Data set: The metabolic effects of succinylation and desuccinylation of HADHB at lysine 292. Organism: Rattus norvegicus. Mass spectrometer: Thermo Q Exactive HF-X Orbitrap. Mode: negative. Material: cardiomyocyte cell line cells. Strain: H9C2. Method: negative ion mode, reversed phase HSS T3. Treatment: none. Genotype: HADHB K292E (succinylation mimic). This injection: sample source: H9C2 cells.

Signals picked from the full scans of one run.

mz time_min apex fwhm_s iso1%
270.2068 6.18 7.2e5 8 -
283.1547 6.18 6.7e5 8 -
796.5475 6.18 5.9e5 9 -
121.0382 6.18 4.4e5 5 -
127.0502 6.18 4.2e5 4 -
298.1659 6.19 1.7e6 5 -
248.0799 6.19 1.7e6 31 -
542.2333 6.19 1.1e6 8 -
122.0236 6.19 8.3e5 15 -
329.1959 6.19 7.6e5 11 -
141.0092 6.19 6.8e5 8 -
213.1853 6.19 5.9e5 8 -
199.8044 6.19 5.5e5 5 -
159.9386 6.19 5.1e5 7 -
191.1063 6.21 4.5e6 7 -
153.8676 6.21 3.4e6 26 -
269.1756 6.21 1.1e6 8 -
342.2463 6.21 8.8e5 21 -
91.0210 6.21 7.2e5 7 -
137.8908 6.21 6.9e5 8 -
111.0075 6.21 6.7e5 15 -
568.2652 6.21 6.0e5 6 -
99.0439 6.21 5.6e5 5 -
274.2016 6.21 4.5e5 4 -
473.2182 6.22 3.0e6 5 31
209.1538 6.22 2.2e6 9 -
233.1031 6.22 2.2e6 5 -
239.0474 6.22 1.1e6 8 -
289.0716 6.22 9.0e5 5 -
466.1715 6.22 7.9e5 5 -
104.0342 6.22 7.1e5 14 -
201.9565 6.22 6.6e5 13 -
159.0289 6.22 6.4e5 11 -
219.1388 6.23 1.3e6 4 -
205.1231 6.23 7.6e5 4 -
223.1693 6.23 5.7e5 3 -
272.1682 6.23 5.7e5 8 -
582.3751 6.24 3.8e6 32 -
395.2431 6.24 3.3e6 4 24
789.6074 6.24 2.6e6 28 -
